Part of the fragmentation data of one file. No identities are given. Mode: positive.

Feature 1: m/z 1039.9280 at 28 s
678.0192	869
768.2602	999

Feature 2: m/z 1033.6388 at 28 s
441.2693	999
458.2948	956
459.2799	913
613.0143	563
627.5029	651
634.4009	759
696.0849	628
735.2413	798
798.5254	699
872.5209	849

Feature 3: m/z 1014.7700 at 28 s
419.0672	620
441.2741	775
552.9147	601
611.6561	731
634.4036	999
678.4229	856
697.4415	707
722.4578	751
811.4954	960
872.5524	647

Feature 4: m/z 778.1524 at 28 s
429.2436	822
458.2898	963
484.5408	836
487.3078	889
591.3704	999
592.3790	849

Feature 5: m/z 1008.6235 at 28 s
441.2709	917
459.2867	745
485.2987	927
529.3201	819
652.4119	756
678.4326	999
754.4036	770
861.5070	780
982.0182	822

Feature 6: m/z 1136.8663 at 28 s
414.2686	258
415.2559	367
426.2020	254
437.1538	254
441.2710	999
458.2983	393
459.2840	276
485.3033	405
642.4016	268
766.4783	284
854.5400	326
877.0402	296
942.5873	363
1030.6255	309
1031.6411	355
1118.6842	471

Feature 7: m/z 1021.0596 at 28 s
415.2632	755
436.8564	670
452.9455	701
502.3137	914
679.4197	888
738.4410	999
766.4551	848
806.2181	729
828.5142	826
899.0530	829

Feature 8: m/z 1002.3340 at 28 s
415.2554	587
423.2665	619
437.0755	535
441.2713	999
459.2826	662
503.3101	581
534.4765	503
635.3851	572
695.6362	615
722.4544	904
765.4690	656

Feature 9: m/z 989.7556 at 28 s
415.2552	473
441.2715	999
459.2850	325
485.2934	324
503.3111	494
529.3268	455
573.3536	423
590.3767	347
606.3799	318
635.3887	331
652.4164	358
679.4183	377
696.4370	307
722.4569	756
723.4514	448
767.4733	311
784.4886	775
872.5556	348
899.5599	409
916.5751	495
942.5850	754
986.6125	365
987.6018	422

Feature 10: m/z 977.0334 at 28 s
414.2722	356
415.2543	999
441.2702	970
442.2737	328
458.2987	505
459.2809	357
485.2983	369
494.3748	274
503.3119	392
529.3224	520
546.3530	361
547.3380	415
573.3500	319
576.3657	315
590.3710	266
591.3592	358
678.4351	269
679.4192	394
696.4376	311
700.4116	331
766.4854	305
767.4749	308
792.3504	296
811.4958	406
814.4719	332
872.5511	406
919.0533	359
960.6030	367

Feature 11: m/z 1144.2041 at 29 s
415.2558	990
441.2724	921
617.3712	717
740.4697	986
767.4779	916
942.5762	994
1048.6462	865
1074.6630	802
1134.0096	999

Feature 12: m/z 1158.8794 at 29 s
441.2752	510
458.2966	658
529.3255	999
898.5500	863

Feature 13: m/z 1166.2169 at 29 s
441.2699	788
458.2979	511
529.3252	999
546.3512	628
573.3530	586
617.3809	610
811.4920	625
854.5289	806
942.5967	611
1162.7277	715

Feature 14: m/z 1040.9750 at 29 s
414.2705	498
415.2559	362
441.2701	907
459.2829	452
485.2980	543
503.3106	493
546.3531	325
590.3845	333
591.3653	293
617.3762	486
634.4000	336
661.4109	305
705.4359	407
722.4567	325
740.4700	427
766.4836	378
827.0626	326
898.5651	373
899.5671	351
942.5822	385
960.5978	475
973.6212	289
986.6104	999
987.6062	484
1004.6214	351
1031.6169	385

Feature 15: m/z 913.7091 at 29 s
414.2687	412
415.2604	515
441.2685	552
458.2983	280
459.2825	574
476.3105	360
485.2986	886
502.3223	489
503.3095	999
529.3312	269
547.3387	455
591.3616	480
617.3759	566
656.0076	298
679.4149	375
696.4309	319
749.4457	303
766.4826	545
767.4679	313
854.5336	383
855.5269	379
856.5386	342
870.5193	311
899.5526	526

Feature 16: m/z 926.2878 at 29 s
414.2686	312
415.2531	570
441.2719	422
458.2975	431
459.2864	336
483.5830	257
485.3009	351
491.7518	233
502.3235	437
503.3122	999
529.3271	521
544.9482	289
577.1989	276
590.3787	364
591.3718	376
617.3785	397
632.7286	371
635.3926	477
636.3953	323
679.4198	398
784.4942	353
810.5156	353
855.5199	304
891.9589	313
898.5600	432

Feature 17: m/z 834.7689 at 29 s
415.2570	999
441.2715	659
459.2837	568
520.3364	425
547.3378	685
590.3719	435
606.3704	591
634.4009	520
635.3964	886
650.3940	450

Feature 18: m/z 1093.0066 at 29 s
408.3119	234
414.2703	340
415.2578	410
441.2700	999
442.2724	246
458.2943	266
485.2968	319
502.3252	312
529.3220	347
531.3348	237
546.3465	292
573.3547	324
634.4042	396
661.3944	292
696.4364	299
723.4431	303
766.4769	495
855.5261	379
960.5923	306
986.6215	389
987.6110	449

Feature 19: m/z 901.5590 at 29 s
414.2694	398
415.2581	899
441.2706	999
459.2831	839
485.2974	363
503.3115	450
529.3223	324
546.3471	723
547.3365	386
548.3391	267
617.3800	343
635.3956	424
678.4281	283
766.4776	372
810.5037	355
811.4970	443
828.5167	364
854.5427	260
875.8932	273
898.5634	269
899.5621	393

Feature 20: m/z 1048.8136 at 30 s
441.2682	999
441.8013	427
456.2836	391
459.2827	486
485.2982	918
502.3211	781
516.9950	466
520.3266	521
529.3185	702
546.3464	562
547.3395	794
573.3461	656
591.1550	460
591.3599	614
598.7285	529
634.4044	551
661.4104	574
722.4534	489
723.4457	496
740.4633	564
767.4725	623
828.5311	507
855.5355	753
898.5619	676
899.5429	910
943.5945	617
986.6125	578
987.6142	709

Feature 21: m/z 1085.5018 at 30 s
414.2666	313
441.2715	478
453.6423	260
458.2996	276
485.2971	520
502.3268	304
503.3157	266
529.3261	999
546.3475	290
617.3803	409
634.4031	338
723.4536	408
767.4967	308
916.5825	417
935.0413	276
951.5984	381
974.1609	289
987.5880	304
1030.6189	343
1075.6523	410

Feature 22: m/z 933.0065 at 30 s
415.2583	707
441.2697	879
483.2816	644
503.3104	999
525.6890	511
547.3412	616
565.7656	607
573.3465	779
591.3663	766
828.5217	732
855.5373	797
899.5565	847
916.5709	721

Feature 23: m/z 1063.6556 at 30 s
441.2747	999
458.2967	289
459.2836	403
485.2975	287
502.3289	494
529.3253	533
573.3574	449
575.3648	329
591.3596	366
617.3748	508
652.4269	429
767.4741	442
854.5317	368
872.5342	460
942.6069	387
986.6084	479
987.6036	348
1031.6362	432
1049.6421	383

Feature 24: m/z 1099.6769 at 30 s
441.2714	999
452.4655	473
474.4952	529
484.3912	447
485.2969	559
547.3344	517
609.1175	517
696.4392	711
722.4613	636
723.4404	767
805.8260	538
1031.6171	794
1074.6683	736

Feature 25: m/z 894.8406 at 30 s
414.2721	323
415.2585	627
441.2713	352
458.7906	311
459.2849	999
483.2848	331
503.3194	268
529.3285	337
532.3342	307
547.3337	321
591.3646	490
608.3904	361
617.3802	369
635.3906	527
652.4180	461
678.4229	395
720.4268	314
766.4778	415
810.4957	519
811.4985	320

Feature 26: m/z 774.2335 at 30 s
415.2572	845
441.2701	702
459.2784	999
502.3250	541
510.5717	567
592.3671	601
679.4149	654
696.4400	814
740.4691	805

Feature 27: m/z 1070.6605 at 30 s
414.2708	300
441.2734	999
489.5141	249
497.7957	232
502.3202	258
503.3123	274
546.3542	322
591.3659	317
617.3781	284
617.4682	264
672.1812	245
723.4313	264
752.4919	256
766.4888	423
899.5618	266
940.4098	258
942.5969	313
960.6010	330
1030.6355	398
1032.6127	330

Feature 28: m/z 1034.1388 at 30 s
414.2719	392
441.2699	890
458.2992	293
459.2856	321
485.3037	450
502.3242	306
503.3105	370
546.3466	383
547.3382	439
573.3483	375
617.3792	543
636.3963	308
678.4274	381
679.4182	371
705.4233	466
767.4767	474
810.5087	328
854.5299	322
855.5189	365
943.5870	423
960.6059	298
1030.6532	410
1031.6372	999

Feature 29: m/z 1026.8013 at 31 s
414.2679	470
415.2558	565
441.2716	994
458.2989	625
459.2823	439
476.3070	529
485.2994	512
503.3102	890
529.3323	444
573.3467	999
634.4076	709
650.3851	436
652.4140	543
678.4249	561
679.4125	502
766.4766	911
855.5298	519
898.5469	811
960.9125	543
987.6095	684

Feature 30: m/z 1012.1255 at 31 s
406.0046	262
414.2707	331
441.2733	999
458.2973	363
485.2953	349
503.3139	327
529.3199	387
573.3468	388
590.3774	437
678.4343	290
679.4320	302
705.4296	349
722.4645	311
723.4478	392
900.7689	364
942.5830	980

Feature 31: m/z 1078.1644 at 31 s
401.9087	457
415.2555	585
441.2759	711
443.2885	520
459.2837	517
485.2993	606
503.3092	663
573.3489	689
661.4000	612
696.4481	591
705.4390	548
810.5135	700
811.5079	631
828.5084	643
960.6048	816
987.6182	640
1004.6321	671
1030.6428	766
1062.6591	619
1074.6720	999

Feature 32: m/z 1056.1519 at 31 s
441.2686	855
485.2971	836
529.3417	630
546.3502	880
547.3334	759
881.5453	660
898.5596	703
899.5570	999

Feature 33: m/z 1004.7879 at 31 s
414.2740	495
441.2696	624
459.2869	727
502.3260	999
529.6642	557
546.3544	648
573.3511	573
828.5214	670
986.6171	838

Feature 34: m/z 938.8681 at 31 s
414.2690	335
415.2570	299
459.2835	372
523.5829	260
547.3441	283
573.3486	294
640.3041	302
740.4552	307
811.4979	295
899.5558	999
916.5754	371

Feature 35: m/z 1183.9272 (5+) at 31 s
417.0988	903
438.5525	837
488.3468	770
528.1243	913
573.3495	999
927.2045	965

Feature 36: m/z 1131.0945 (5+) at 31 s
389.2991	568
397.2455	843
407.3334	552
510.1621	688
523.3555	560
730.9420	710
740.4549	745
791.7604	680
804.8470	743
4057.8245	999
4073.2898	999

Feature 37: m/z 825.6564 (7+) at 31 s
397.2458	999
571.7765	525
1027.0217	624
1199.7247	654
1251.0236	725
4478.9629	843

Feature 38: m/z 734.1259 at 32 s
408.0281	999

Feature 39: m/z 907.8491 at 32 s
415.2555	477
421.5455	261
463.6276	259
809.9609	999

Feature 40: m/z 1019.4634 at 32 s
445.1404	808
502.0117	999

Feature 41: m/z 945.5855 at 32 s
415.2550	999
485.2989	699
543.9382	675
646.7918	612
661.4033	980
691.4391	769

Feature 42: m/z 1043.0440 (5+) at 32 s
589.5745	621
627.2341	579
974.1312	662
1104.7866	700
1506.2152	695
1926.4393	838
2451.0356	999
2549.5369	711
2951.3003	800
3342.5212	897

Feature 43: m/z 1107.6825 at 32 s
503.3376	835
673.7239	946
801.1663	863
957.2590	999

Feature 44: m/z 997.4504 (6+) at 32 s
443.6425	724
493.4487	728
682.0238	712
819.2454	834
987.6369	867
1610.3879	792
3195.9214	999

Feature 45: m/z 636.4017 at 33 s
591.3586	999
626.3428	786

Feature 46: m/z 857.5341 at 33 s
488.8892	844
610.2131	737
639.5281	999
759.0842	836
855.8188	859

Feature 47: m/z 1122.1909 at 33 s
847.5509	980
933.2888	999
988.6256	971

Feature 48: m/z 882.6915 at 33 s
602.3459	999
628.4557	899

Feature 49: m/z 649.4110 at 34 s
450.4077	776
492.5181	999
530.5250	875

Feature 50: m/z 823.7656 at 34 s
509.9919	880
633.3369	999
705.0339	964

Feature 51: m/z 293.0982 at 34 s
57.9167	130
67.9253	159
68.9708	135
70.0533	130
177.0249	999

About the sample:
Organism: Homo sapiens
Mass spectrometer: Thermo Q Exactive Orbitrap
Extract: butanol-methanol 1:1
Material: prostate cancer cells
Genotype: THEM6 knockout 1 (CRISPR)
Strain: 22Rv1
This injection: chromatography: Reversed phase; Acquity CSH C18 (100 x 2.1mm, 1.7um); condition: 22rv1_T6_KO1
Dataset: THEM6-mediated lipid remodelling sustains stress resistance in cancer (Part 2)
